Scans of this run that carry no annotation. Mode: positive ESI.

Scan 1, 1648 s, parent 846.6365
86.0801: 8.9, 125.0380: 2.5, 147.0230: 6.3, 184.0891: 100.0, 286.3280: 4.8, 355.3080: 1.7, 641.6160: 2.8, 663.5770: 36.6, 787.5550: 12.3

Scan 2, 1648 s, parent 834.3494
86.0841: 10.9, 124.9980: 1.8, 146.9371: 12.6, 184.0280: 100.0, 314.3290: 6.0, 491.2701: 1.3, 629.6770: 8.0, 651.6160: 42.5, 774.2960: 1.3, 775.6420: 17.5

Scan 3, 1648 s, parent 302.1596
54.9521: 5.3, 56.9370: 8.3, 81.0200: 6.4, 85.0230: 4.7, 98.9790: 100.0, 102.1191: 12.4, 107.0420: 5.6, 123.0190: 5.4, 140.9931: 9.4, 213.0270: 11.2

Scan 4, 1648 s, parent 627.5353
67.0270: 12.0, 85.0590: 12.2, 91.0731: 11.2, 95.1310: 23.1, 97.0851: 12.6, 105.0521: 11.2, 119.0710: 14.5, 203.0930: 12.3, 341.3500: 100.0, 515.3930: 13.9

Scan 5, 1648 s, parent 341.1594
54.9890: 10.1, 57.0510: 16.3, 71.0490: 10.5, 73.0451: 100.0, 85.0790: 9.5, 91.1141: 80.2, 95.0550: 7.6, 98.9150: 82.1, 324.8600: 19.1, 325.1851: 19.3

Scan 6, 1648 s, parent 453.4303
66.9751: 100.0, 71.0361: 20.4, 83.1061: 20.2, 85.0991: 68.1, 94.9860: 38.6, 113.0680: 64.7, 131.0070: 68.7, 210.0760: 32.7, 397.0830: 39.5, 435.1970: 45.0

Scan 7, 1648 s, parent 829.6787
87.0710: 3.0, 125.0070: 3.5, 147.0350: 11.4, 184.0611: 100.0, 185.0271: 22.4, 186.1520: 7.1, 626.5450: 3.8, 647.4930: 4.7, 648.6141: 64.0, 772.6141: 21.1

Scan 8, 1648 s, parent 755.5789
86.1200: 3.9, 125.0450: 1.3, 184.0591: 100.0, 185.0211: 29.1, 186.0401: 12.0, 570.6160: 6.9, 572.6110: 1.6, 696.5870: 1.2

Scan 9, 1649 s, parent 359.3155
54.9830: 7.1, 56.9710: 6.4, 81.0960: 4.8, 85.0140: 5.9, 95.0311: 6.5, 99.0790: 100.0, 100.0281: 44.9, 177.0760: 7.0, 270.0990: 19.9, 341.3521: 12.9

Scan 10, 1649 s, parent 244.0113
54.8921: 100.0, 73.0081: 30.3, 83.0230: 98.9, 111.9771: 6.1, 114.0320: 5.0, 160.0240: 19.3, 187.9730: 5.1, 198.1510: 5.1, 216.0230: 10.6, 226.0901: 8.9

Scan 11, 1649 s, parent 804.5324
86.0320: 12.6, 146.9810: 25.0, 184.0820: 52.7, 185.0300: 12.3, 496.2870: 15.6, 552.4000: 22.7, 600.6220: 12.5, 608.3600: 18.5, 622.5610: 100.0, 746.5521: 39.4

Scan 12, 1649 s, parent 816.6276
86.0630: 16.9, 97.0830: 3.2, 146.9541: 30.2, 184.1310: 38.2, 185.0950: 15.8, 186.0710: 14.6, 307.3840: 11.5, 611.6130: 5.2, 633.5760: 47.7, 757.5950: 100.0

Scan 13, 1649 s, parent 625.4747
149.1151: 9.1, 221.1071: 16.6, 225.0550: 14.8, 239.1330: 17.5, 239.9751: 11.9, 295.0920: 10.2, 296.1100: 10.8, 457.3440: 11.2, 513.4280: 100.0, 569.4271: 74.8

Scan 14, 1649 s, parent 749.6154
86.1200: 3.2, 87.0731: 1.3, 124.9790: 2.1, 147.0070: 15.5, 184.0811: 100.0, 185.0690: 29.3, 185.9610: 19.2, 187.1070: 3.3, 603.6650: 9.5, 625.5421: 20.6

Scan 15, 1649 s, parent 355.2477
57.0470: 22.1, 72.9761: 68.2, 85.0450: 7.7, 91.0611: 79.4, 95.0990: 6.5, 165.1840: 9.3, 249.1460: 20.1, 267.1720: 20.6, 268.9311: 19.1, 285.0100: 100.0

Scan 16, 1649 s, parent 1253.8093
184.1231: 32.8, 236.2381: 41.7, 252.2831: 60.5, 273.9430: 49.9, 282.2770: 35.8, 490.3090: 18.5, 590.7340: 36.5, 602.7350: 100.0, 620.5671: 76.1, 855.3440: 19.8

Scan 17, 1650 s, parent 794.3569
183.9000: 100.0, 508.4561: 5.5, 526.4250: 9.0

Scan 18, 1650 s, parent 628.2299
67.0880: 26.5, 81.0650: 45.4, 94.9720: 53.8, 105.0101: 20.1, 109.0541: 20.0, 119.1201: 20.1, 203.2220: 26.7, 227.0341: 20.4, 341.3101: 60.5, 342.3720: 100.0

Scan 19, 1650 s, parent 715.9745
184.1250: 69.1, 384.7340: 55.5, 385.7631: 48.9, 427.7230: 66.2, 469.8750: 100.0, 484.8980: 33.6, 512.0110: 61.3, 543.8160: 41.2, 579.8860: 31.5, 606.9841: 35.6

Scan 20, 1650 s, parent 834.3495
86.0851: 9.2, 124.9660: 1.9, 146.9341: 8.9, 184.0410: 100.0, 185.0770: 7.7, 630.6740: 6.1, 651.5521: 4.6, 652.5970: 33.1, 775.5530: 1.6, 776.5660: 13.3

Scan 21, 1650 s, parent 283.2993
54.9621: 10.4, 56.9490: 1.5, 69.0700: 1.7, 88.0991: 38.5, 97.1210: 1.7, 142.1151: 100.0

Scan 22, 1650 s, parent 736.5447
74.0960: 4.9, 86.0440: 3.9, 184.0480: 100.0, 184.9991: 26.0, 186.0161: 10.2, 495.1450: 8.0, 495.4691: 3.7, 551.3490: 17.2, 607.4770: 15.0, 663.5280: 13.0

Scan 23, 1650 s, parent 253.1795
54.9200: 45.7, 56.9921: 100.0, 69.0981: 75.4, 71.0421: 50.3, 83.0750: 55.5, 85.0651: 35.0, 97.0231: 45.9, 98.9950: 41.8, 195.1170: 41.6, 199.1250: 73.8

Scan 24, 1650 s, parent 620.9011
413.7570: 55.5, 415.9061: 22.8, 428.6620: 43.8, 455.8410: 100.0, 470.7711: 47.4, 497.7950: 74.4, 512.8831: 51.5, 526.9070: 35.4, 539.8381: 67.2, 540.2401: 22.0

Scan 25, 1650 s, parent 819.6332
86.1060: 14.3, 124.9591: 1.3, 147.0081: 11.1, 184.0930: 84.2, 185.0620: 13.0, 596.7631: 1.9, 614.4921: 3.1, 636.6480: 100.0, 759.4560: 2.0, 760.5790: 66.5

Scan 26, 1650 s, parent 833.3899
86.0461: 14.4, 146.9551: 18.8, 184.0840: 68.9, 185.1210: 6.3, 314.3670: 12.1, 355.0550: 3.7, 628.5760: 7.6, 649.6340: 10.7, 650.5090: 100.0, 774.5261: 44.4

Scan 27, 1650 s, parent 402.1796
99.0061: 57.4, 171.0941: 25.4, 221.1330: 28.4, 221.9780: 41.0, 224.9710: 64.8, 225.9950: 100.0, 239.0680: 35.8, 240.0580: 57.2, 295.2451: 26.2, 296.0870: 75.8

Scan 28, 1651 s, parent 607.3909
221.0470: 1.3, 369.2450: 1.1, 370.3440: 3.5, 383.2150: 5.0, 439.1920: 26.2, 494.8791: 2.6, 495.3530: 100.0, 551.3571: 54.9

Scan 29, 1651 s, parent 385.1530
91.0460: 25.3, 221.1720: 21.7, 223.0931: 26.4, 225.0240: 59.4, 226.0470: 31.2, 227.1051: 100.0, 239.0721: 39.3, 241.0750: 29.6, 298.1630: 21.2, 300.9610: 26.8

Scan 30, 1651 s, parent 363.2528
57.0101: 42.3, 80.9850: 5.5, 89.0321: 2.7, 95.1281: 2.7, 123.1380: 4.7, 149.0271: 100.0, 193.0761: 4.2, 251.0010: 24.2, 307.0891: 14.8, 345.2640: 5.8

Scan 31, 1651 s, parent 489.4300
104.9910: 57.1, 111.0650: 32.2, 122.9261: 55.3, 150.9970: 100.0, 166.8440: 44.3, 377.2040: 32.0, 387.3330: 28.6, 411.1570: 43.7, 433.3090: 35.2, 471.2530: 33.2

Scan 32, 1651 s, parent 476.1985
86.0740: 30.6, 141.9871: 100.0, 222.1011: 36.1, 225.0880: 23.2, 227.0531: 23.2, 240.0331: 30.5, 241.0710: 35.5, 297.9900: 24.2, 372.0540: 51.6, 423.3610: 24.1

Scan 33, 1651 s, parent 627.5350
71.0701: 20.6, 81.1100: 28.6, 85.0960: 20.2, 95.1100: 34.9, 109.1220: 18.3, 119.0930: 19.4, 133.0371: 21.8, 203.1840: 16.6, 341.2870: 94.5, 342.2940: 100.0

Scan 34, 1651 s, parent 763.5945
125.0411: 1.4, 184.0811: 100.0, 185.0390: 35.5, 186.0871: 22.8, 187.1180: 2.3, 286.3280: 3.4

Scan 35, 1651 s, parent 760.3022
183.9340: 100.0, 185.9870: 4.3, 314.3490: 2.5, 478.3581: 1.2, 496.4101: 2.4, 504.4231: 1.4, 577.5950: 1.7

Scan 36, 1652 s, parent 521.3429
102.1210: 5.0, 104.0890: 45.7, 105.0490: 14.4, 184.0090: 100.0, 185.0611: 23.1, 265.2321: 23.5, 299.1060: 6.5, 301.0410: 6.9, 465.2430: 10.0, 503.2770: 26.4

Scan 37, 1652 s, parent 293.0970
58.9700: 14.5, 71.0100: 5.9, 80.9400: 7.6, 101.0990: 100.0, 123.0021: 95.3, 149.0580: 32.0, 187.0271: 6.6, 196.9990: 7.0, 237.0900: 10.6, 251.1640: 6.3

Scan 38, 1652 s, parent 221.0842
56.9631: 4.6, 72.9420: 16.3, 74.9850: 5.2, 91.0731: 12.8, 93.0590: 6.4, 109.1360: 3.1, 135.1410: 3.4, 149.0311: 100.0, 176.9890: 4.9, 209.0320: 7.9

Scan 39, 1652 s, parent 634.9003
335.2510: 27.2, 337.3540: 69.5, 339.2470: 100.0, 384.7900: 36.9, 398.7440: 20.6, 426.8620: 34.5, 468.8990: 44.9, 510.8340: 38.5, 552.9590: 33.0, 599.5341: 19.6

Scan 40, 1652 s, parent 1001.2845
285.1470: 73.8, 298.9630: 37.3, 300.2870: 17.0, 354.6800: 19.8, 355.1570: 100.0, 355.9401: 79.5, 358.6530: 41.6, 359.1680: 32.8, 359.8750: 16.3, 429.9911: 31.3

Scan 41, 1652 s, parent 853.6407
146.8680: 7.0, 164.9901: 7.5, 184.0511: 100.0, 184.9760: 14.6, 186.0180: 7.9, 284.1331: 16.4, 669.6581: 10.4, 670.6931: 18.8, 671.1940: 8.4, 853.6380: 26.1

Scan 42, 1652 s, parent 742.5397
71.0570: 2.9, 85.0861: 2.1, 86.0711: 8.3, 146.9821: 5.9, 184.0661: 100.0, 537.5751: 13.3, 559.5341: 4.4, 570.4960: 1.9, 601.5350: 4.2, 683.5670: 29.0

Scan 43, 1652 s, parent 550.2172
226.9471: 10.6, 241.1020: 11.4, 356.7380: 15.6, 385.0121: 25.9, 426.8030: 18.5, 440.2270: 16.3, 441.1960: 39.6, 468.9800: 15.0, 496.3061: 22.3, 497.3101: 100.0

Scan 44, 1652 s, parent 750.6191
88.1020: 40.3, 147.0110: 28.0, 184.0681: 100.0, 184.9980: 39.9, 186.0240: 35.3, 361.2460: 46.9, 387.3130: 29.5, 390.2231: 25.8, 626.5790: 42.7, 750.6201: 22.6

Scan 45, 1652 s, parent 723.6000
86.0770: 3.8, 146.9140: 9.7, 184.1420: 100.0, 185.0550: 38.1, 186.0650: 31.4, 187.0230: 3.7, 540.5630: 3.1, 577.6750: 4.2, 599.5840: 12.2, 664.4590: 5.1

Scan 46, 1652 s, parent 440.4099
56.9860: 7.2, 126.1600: 8.1, 288.9930: 3.6, 290.0891: 11.2, 327.1740: 25.2, 328.1480: 60.7, 340.3630: 8.2, 346.1690: 5.2, 383.1710: 18.1, 384.1700: 100.0

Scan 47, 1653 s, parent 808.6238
125.0640: 2.0, 146.9601: 9.6, 183.9780: 100.0, 184.9800: 2.0, 603.6180: 7.7, 625.6110: 22.6, 749.5950: 11.0

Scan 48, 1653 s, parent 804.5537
86.0540: 16.1, 146.8961: 22.3, 184.0650: 63.7, 495.3220: 18.7, 551.3151: 20.5, 599.5190: 12.6, 607.4050: 20.6, 621.4800: 100.0, 663.4980: 10.4, 745.4960: 32.0

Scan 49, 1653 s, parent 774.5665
184.2130: 100.0, 184.8450: 1.8, 314.1340: 88.8

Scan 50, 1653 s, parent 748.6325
86.1080: 3.8, 125.0790: 1.5, 184.1000: 100.0, 184.9931: 25.8, 186.0011: 10.5

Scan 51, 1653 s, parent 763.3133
86.0541: 3.6, 124.9940: 1.6, 183.9830: 100.0, 185.0291: 32.6, 186.0500: 19.5, 187.0520: 2.8, 286.2271: 7.8, 746.2500: 2.4

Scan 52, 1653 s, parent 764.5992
86.0551: 6.5, 102.1320: 40.1, 184.0370: 100.0, 185.0101: 34.5, 186.0621: 30.7, 387.3181: 10.7, 551.3910: 10.9, 607.4010: 18.3, 623.5751: 11.6, 663.4750: 20.9

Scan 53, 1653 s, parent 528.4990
85.0300: 10.1, 86.0670: 54.9, 102.1171: 100.0, 104.0791: 27.0, 124.9950: 18.0, 162.8900: 9.1, 180.9260: 17.4, 184.0720: 55.1, 469.2131: 11.3, 510.4701: 11.8

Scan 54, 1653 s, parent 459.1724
149.1010: 31.1, 159.0350: 100.0, 167.0950: 39.8, 221.0640: 28.8, 224.9700: 50.3, 226.0420: 48.7, 239.1630: 50.6, 240.0800: 38.4, 300.0781: 39.0, 383.3441: 89.0

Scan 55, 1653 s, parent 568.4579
80.9750: 2.8, 104.0830: 4.4, 123.1270: 19.9, 184.0380: 14.3, 311.3060: 12.0, 368.3380: 100.0, 369.0680: 4.1, 394.4080: 3.1, 515.6221: 5.0, 549.3000: 3.6

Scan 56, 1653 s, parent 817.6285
86.0850: 19.4, 146.9480: 23.6, 184.0511: 100.0, 185.1040: 43.8, 185.9821: 42.3, 187.1400: 15.1, 307.2801: 9.0, 634.5441: 35.3, 758.2671: 8.8, 758.6290: 84.3

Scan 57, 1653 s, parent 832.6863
86.1070: 16.7, 146.9290: 18.0, 184.0201: 73.8, 185.0401: 2.8, 341.3000: 4.6, 489.2680: 2.7, 627.5801: 9.3, 649.5430: 100.0, 650.1461: 4.2, 773.5400: 32.6

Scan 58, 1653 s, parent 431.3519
71.0540: 18.6, 81.0311: 16.9, 85.0590: 16.3, 91.0080: 19.0, 165.0721: 48.6, 166.0691: 20.3, 167.0490: 89.7, 207.1400: 17.4, 361.0490: 44.1, 431.3530: 100.0

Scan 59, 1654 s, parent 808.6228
86.1151: 7.2, 125.0340: 2.1, 146.9740: 6.7, 184.1160: 100.0, 185.0211: 11.0, 604.5850: 4.5, 625.5910: 2.1, 626.5700: 14.6, 750.5750: 7.0

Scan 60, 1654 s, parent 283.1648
54.9561: 10.4, 57.0221: 1.5, 68.9750: 1.3, 71.0790: 1.0, 88.0731: 37.5, 97.0990: 1.1, 142.0840: 100.0

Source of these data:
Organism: Homo sapiens
Mass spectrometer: Orbitrap Eclipse
Sample: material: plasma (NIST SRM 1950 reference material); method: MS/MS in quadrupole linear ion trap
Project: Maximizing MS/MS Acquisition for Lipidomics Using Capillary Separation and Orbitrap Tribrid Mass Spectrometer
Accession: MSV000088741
